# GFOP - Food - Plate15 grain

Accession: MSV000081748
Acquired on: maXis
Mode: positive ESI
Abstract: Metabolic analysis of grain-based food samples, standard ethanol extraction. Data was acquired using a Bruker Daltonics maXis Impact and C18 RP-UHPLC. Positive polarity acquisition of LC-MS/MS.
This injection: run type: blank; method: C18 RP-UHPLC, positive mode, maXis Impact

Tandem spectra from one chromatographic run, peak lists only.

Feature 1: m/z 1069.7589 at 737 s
mass/charge | relative abundance
---: | ---:
133.0896 | 13
147.1175 | 7
245.2272 | 6
263.2354 | 20
307.2631 | 100
308.2666 | 19
821.6159 | 7
865.6398 | 9
866.6503 | 6
1069.7579 | 52

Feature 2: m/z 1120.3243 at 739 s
mass/charge | relative abundance
---: | ---:
133.0870 | 6
263.2362 | 15
307.2641 | 100
308.2663 | 22
309.2773 | 8
1051.6710 | 10
1052.7024 | 5
1118.4353 | 5
1118.7849 | 7
1120.3235 | 80

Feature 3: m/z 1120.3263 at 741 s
mass/charge | relative abundance
---: | ---:
133.0875 | 10
245.2260 | 6
263.2361 | 16
307.2638 | 100
308.2657 | 21
309.2704 | 8
1051.6774 | 11
1052.6808 | 7
1118.7729 | 9
1120.3271 | 89

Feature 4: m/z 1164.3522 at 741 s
mass/charge | relative abundance
---: | ---:
133.0892 | 6
245.2251 | 12
263.2370 | 11
283.1742 | 5
307.2621 | 100
308.2666 | 26
309.2762 | 8
1007.6448 | 5
1162.4587 | 4
1164.3512 | 58

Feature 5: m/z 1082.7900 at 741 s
mass/charge | relative abundance
---: | ---:
133.0862 | 11
245.2240 | 11
263.2369 | 17
307.2636 | 100
308.2661 | 26
309.2747 | 9
629.4205 | 7
1079.0688 | 9
1079.3999 | 10
1079.7427 | 9

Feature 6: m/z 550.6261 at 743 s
mass/charge | relative abundance
---: | ---:
298.3490 | 5
550.6302 | 100

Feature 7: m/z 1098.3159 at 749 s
mass/charge | relative abundance
---: | ---:
133.0845 | 6
245.2276 | 8
263.2352 | 17
264.2387 | 6
281.2482 | 7
307.2635 | 100
308.2658 | 18
1007.6536 | 14
1008.6479 | 7
1098.3143 | 99

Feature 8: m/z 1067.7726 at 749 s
mass/charge | relative abundance
---: | ---:
133.0890 | 8
263.2369 | 17
307.2628 | 100
308.2665 | 29
821.6064 | 8
1064.3058 | 8
1064.3998 | 20
1064.7214 | 14
1065.0609 | 11
1065.3936 | 9

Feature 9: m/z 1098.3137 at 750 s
mass/charge | relative abundance
---: | ---:
175.1481 | 5
193.1574 | 5
245.2281 | 10
263.2365 | 18
307.2635 | 100
308.2664 | 21
309.2757 | 6
1007.6484 | 12
1008.6506 | 7
1098.3141 | 95

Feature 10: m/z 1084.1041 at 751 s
mass/charge | relative abundance
---: | ---:
133.0853 | 12
177.1129 | 7
239.1512 | 7
245.2272 | 11
263.2357 | 14
307.2641 | 100
308.2659 | 21
585.4041 | 7
1082.0708 | 6
1084.0956 | 59

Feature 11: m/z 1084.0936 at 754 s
mass/charge | relative abundance
---: | ---:
133.0835 | 19
177.1144 | 10
239.1498 | 6
245.2252 | 13
263.2365 | 20
307.2635 | 100
308.2635 | 31
328.2162 | 8
1082.4052 | 8
1084.0961 | 70

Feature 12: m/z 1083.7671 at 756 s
mass/charge | relative abundance
---: | ---:
133.0865 | 11
177.1124 | 8
195.1187 | 6
239.1481 | 12
245.2271 | 10
263.2374 | 17
283.1818 | 5
307.2623 | 100
308.2670 | 17
1083.7732 | 24

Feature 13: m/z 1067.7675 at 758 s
mass/charge | relative abundance
---: | ---:
245.2277 | 13
263.2360 | 15
307.2634 | 100
308.2655 | 35
821.6160 | 13
822.6125 | 11
1064.0656 | 12
1064.2810 | 12
1064.3975 | 17
1064.7334 | 14

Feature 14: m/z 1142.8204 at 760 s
mass/charge | relative abundance
---: | ---:
123.1199 | 5
133.0841 | 13
195.1211 | 5
239.1538 | 5
245.2275 | 10
263.2376 | 16
283.1705 | 5
307.2629 | 100
308.2656 | 18
1142.8073 | 45

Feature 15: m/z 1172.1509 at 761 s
mass/charge | relative abundance
---: | ---:
111.1138 | 5
133.0840 | 11
263.2350 | 13
281.2566 | 4
283.2602 | 4
307.2165 | 5
307.2629 | 100
308.2670 | 19
309.2772 | 6
1172.1479 | 27

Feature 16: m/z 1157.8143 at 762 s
mass/charge | relative abundance
---: | ---:
89.0605 | 6
133.0891 | 6
195.1230 | 5
239.1549 | 6
245.2266 | 6
263.2395 | 16
307.2628 | 100
308.2671 | 27
309.2720 | 6
1157.8088 | 43

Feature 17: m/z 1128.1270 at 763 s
mass/charge | relative abundance
---: | ---:
89.0608 | 7
149.1341 | 7
177.1135 | 6
245.2280 | 11
263.2375 | 14
283.1725 | 6
307.2633 | 100
308.2645 | 27
1128.1287 | 46

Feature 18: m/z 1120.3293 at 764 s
mass/charge | relative abundance
---: | ---:
133.0844 | 6
245.2299 | 7
263.2400 | 19
307.2622 | 100
308.2662 | 20
1051.6819 | 14
1052.6768 | 8
1118.1099 | 7
1118.4379 | 9
1120.3242 | 90

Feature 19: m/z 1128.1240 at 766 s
mass/charge | relative abundance
---: | ---:
133.0876 | 6
177.1113 | 8
195.1221 | 5
239.1474 | 8
245.2261 | 11
263.2345 | 15
307.2634 | 100
308.2669 | 19
1125.7876 | 5
1128.1230 | 48

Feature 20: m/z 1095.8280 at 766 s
mass/charge | relative abundance
---: | ---:
195.1227 | 5
239.1452 | 7
245.2265 | 10
263.2364 | 22
307.2625 | 100
308.2645 | 26
309.2787 | 8
1007.6469 | 11
1008.6489 | 8
1093.4161 | 8

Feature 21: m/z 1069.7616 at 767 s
mass/charge | relative abundance
---: | ---:
133.0861 | 9
177.1125 | 6
263.2340 | 14
307.2632 | 100
308.2665 | 14
309.2753 | 7
821.6140 | 7
1067.7218 | 7
1068.0801 | 10
1069.7587 | 64

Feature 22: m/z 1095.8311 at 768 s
mass/charge | relative abundance
---: | ---:
133.0857 | 6
245.2270 | 11
263.2362 | 26
307.2628 | 100
308.2673 | 20
309.2785 | 5
601.4812 | 5
657.4645 | 5
1007.6394 | 13
1008.6517 | 8

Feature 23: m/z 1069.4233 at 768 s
mass/charge | relative abundance
---: | ---:
133.0864 | 10
263.2369 | 24
307.2637 | 100
308.2660 | 20
309.2768 | 7
821.6151 | 7
865.6412 | 7
963.6201 | 5
1067.4072 | 6
1069.4222 | 57

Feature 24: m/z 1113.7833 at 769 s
mass/charge | relative abundance
---: | ---:
89.0620 | 5
133.0864 | 9
195.1237 | 7
245.2277 | 7
263.2372 | 18
307.2627 | 100
308.2663 | 22
309.2788 | 8
1051.6752 | 5
1113.7859 | 41

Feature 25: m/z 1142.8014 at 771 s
mass/charge | relative abundance
---: | ---:
89.0598 | 7
133.0875 | 10
245.2249 | 7
263.2375 | 15
264.2434 | 5
281.2491 | 5
307.2639 | 100
308.2681 | 25
1138.8071 | 6
1142.8182 | 46

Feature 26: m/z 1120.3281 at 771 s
mass/charge | relative abundance
---: | ---:
133.0876 | 8
245.2291 | 11
263.2369 | 12
307.2610 | 88
308.2675 | 18
1051.6758 | 15
1118.1028 | 7
1118.4482 | 12
1118.7732 | 6
1120.3297 | 100

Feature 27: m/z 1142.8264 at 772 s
mass/charge | relative abundance
---: | ---:
133.0880 | 5
245.2272 | 5
263.2368 | 17
307.2628 | 100
308.2650 | 25
309.2764 | 10
1051.6733 | 9
1140.8337 | 5
1142.8223 | 51

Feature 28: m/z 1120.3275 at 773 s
mass/charge | relative abundance
---: | ---:
245.2258 | 7
263.2355 | 13
307.2632 | 81
308.2678 | 22
1051.6753 | 13
1052.6687 | 8
1117.7666 | 7
1118.0963 | 9
1118.7908 | 7
1120.3281 | 100

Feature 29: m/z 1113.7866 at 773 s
mass/charge | relative abundance
---: | ---:
133.0848 | 11
239.1505 | 7
245.2250 | 8
263.2371 | 17
307.2639 | 100
308.2674 | 23
1051.6847 | 9
1052.6875 | 5
1112.1204 | 6
1113.7841 | 44

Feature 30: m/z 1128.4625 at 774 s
mass/charge | relative abundance
---: | ---:
133.0850 | 14
161.1320 | 5
195.1230 | 6
245.2280 | 10
263.2380 | 14
264.2431 | 10
307.2629 | 100
308.2672 | 28
1126.7954 | 6
1128.4603 | 50

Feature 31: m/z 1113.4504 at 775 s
mass/charge | relative abundance
---: | ---:
133.0843 | 11
195.1208 | 6
239.1485 | 7
245.2271 | 8
263.2346 | 16
307.2640 | 100
308.2651 | 21
309.2791 | 6
1051.6677 | 8
1113.4473 | 44

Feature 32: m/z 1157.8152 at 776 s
mass/charge | relative abundance
---: | ---:
133.0854 | 13
239.1512 | 5
245.2259 | 10
263.2362 | 13
283.1755 | 4
307.2627 | 100
308.2656 | 25
309.2749 | 6
1120.8148 | 5
1157.8165 | 33

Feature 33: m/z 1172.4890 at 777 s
mass/charge | relative abundance
---: | ---:
133.0851 | 16
163.1495 | 6
239.1495 | 7
245.2243 | 8
263.2361 | 21
264.2400 | 6
307.2644 | 100
308.2654 | 24
1170.8367 | 6
1172.4906 | 49

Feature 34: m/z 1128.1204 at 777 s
mass/charge | relative abundance
---: | ---:
133.0818 | 10
239.1429 | 6
245.2266 | 12
263.2375 | 18
264.2411 | 6
281.2478 | 6
307.2634 | 100
308.2684 | 25
309.2761 | 6
1128.1223 | 44

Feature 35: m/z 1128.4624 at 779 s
mass/charge | relative abundance
---: | ---:
133.0860 | 13
245.2238 | 7
263.2431 | 11
264.2449 | 6
307.2632 | 100
308.2652 | 26
309.2757 | 5
1097.8116 | 6
1126.4490 | 6
1128.4602 | 46

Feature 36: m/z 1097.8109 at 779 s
mass/charge | relative abundance
---: | ---:
133.0881 | 6
245.2255 | 10
263.2361 | 23
307.2631 | 100
308.2668 | 24
309.2761 | 6
1007.6561 | 12
1008.6566 | 5
1094.7534 | 5
1097.8091 | 66

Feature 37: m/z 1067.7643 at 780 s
mass/charge | relative abundance
---: | ---:
133.0855 | 19
239.1494 | 10
245.2255 | 12
263.2388 | 15
307.2639 | 100
308.2702 | 23
1064.0587 | 13
1064.3961 | 24
1064.7405 | 18
1065.0753 | 12

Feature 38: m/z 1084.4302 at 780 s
mass/charge | relative abundance
---: | ---:
89.0600 | 8
239.1464 | 7
245.2263 | 16
263.2360 | 18
307.2641 | 100
308.2676 | 25
585.4050 | 6
1082.3967 | 6
1082.7472 | 8
1084.4327 | 54

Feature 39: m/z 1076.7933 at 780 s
mass/charge | relative abundance
---: | ---:
133.0868 | 13
263.2371 | 20
307.2623 | 100
308.2654 | 26
1073.0728 | 12
1073.7386 | 15
1074.0763 | 20
1074.4069 | 15
1075.0750 | 15
1076.8021 | 49

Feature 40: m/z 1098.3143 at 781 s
mass/charge | relative abundance
---: | ---:
133.0863 | 9
245.2261 | 11
263.2368 | 24
307.2637 | 100
308.2663 | 20
657.4568 | 5
1007.6495 | 14
1008.6528 | 8
1098.3157 | 88

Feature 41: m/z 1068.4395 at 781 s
mass/charge | relative abundance
---: | ---:
133.0854 | 9
239.1480 | 8
245.2247 | 10
263.2374 | 19
307.2636 | 100
308.2683 | 16
309.2741 | 12
821.6208 | 9
1064.7334 | 13
1065.7584 | 8

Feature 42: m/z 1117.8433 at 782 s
mass/charge | relative abundance
---: | ---:
245.2260 | 12
263.2380 | 16
307.2635 | 100
308.2671 | 23
1051.6803 | 14
1113.4526 | 12
1113.7858 | 17
1114.1230 | 27
1114.4550 | 14
1114.7848 | 13

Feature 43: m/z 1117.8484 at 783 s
mass/charge | relative abundance
---: | ---:
133.0867 | 7
245.2251 | 10
263.2381 | 14
307.2634 | 100
308.2643 | 16
1051.6801 | 12
1113.7837 | 18
1114.1204 | 30
1114.4510 | 18
1114.7716 | 8

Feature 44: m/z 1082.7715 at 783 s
mass/charge | relative abundance
---: | ---:
133.0841 | 9
245.2238 | 11
263.2375 | 18
307.2625 | 100
308.2650 | 19
309.2793 | 9
1078.7292 | 6
1079.0748 | 12
1079.4047 | 9
1079.7367 | 10

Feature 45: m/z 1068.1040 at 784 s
mass/charge | relative abundance
---: | ---:
133.0862 | 15
245.2254 | 11
263.2369 | 17
307.2636 | 100
308.2672 | 22
309.2780 | 8
1064.3036 | 9
1064.3978 | 15
1064.7406 | 15
1065.0726 | 8

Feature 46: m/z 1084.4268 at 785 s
mass/charge | relative abundance
---: | ---:
133.0877 | 9
177.1104 | 6
239.1483 | 8
245.2221 | 9
263.2353 | 17
307.2639 | 100
308.2672 | 17
309.2776 | 5
1082.4089 | 8
1084.4312 | 53

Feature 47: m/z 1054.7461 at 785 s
mass/charge | relative abundance
---: | ---:
133.0849 | 14
161.1303 | 7
245.2257 | 10
263.2373 | 22
307.2624 | 100
308.2649 | 35
309.2786 | 9
613.3364 | 7
1053.0736 | 7
1054.7452 | 42

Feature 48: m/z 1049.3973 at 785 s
mass/charge | relative abundance
---: | ---:
133.0865 | 15
177.1135 | 10
245.2293 | 11
263.2366 | 27
307.2636 | 100
308.2668 | 26
839.4717 | 8
1046.7058 | 8
1047.2678 | 8
1049.3894 | 29

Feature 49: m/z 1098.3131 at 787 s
mass/charge | relative abundance
---: | ---:
133.0867 | 15
245.2274 | 12
263.2372 | 22
307.2633 | 100
308.2662 | 17
309.2754 | 5
1007.6490 | 11
1008.6475 | 4
1094.0762 | 4
1098.3103 | 91

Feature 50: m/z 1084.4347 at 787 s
mass/charge | relative abundance
---: | ---:
133.0854 | 15
177.1124 | 10
195.1211 | 7
245.2265 | 12
263.2386 | 12
264.2397 | 8
307.2629 | 100
308.2647 | 23
629.4164 | 6
1084.4296 | 43

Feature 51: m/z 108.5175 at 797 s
mass/charge | relative abundance
---: | ---:
57.9384 | 43
72.9376 | 23
87.0052 | 22
88.0044 | 19
90.9474 | 35
96.0099 | 21
97.0100 | 29
99.9478 | 100
101.9482 | 22
106.0147 | 23
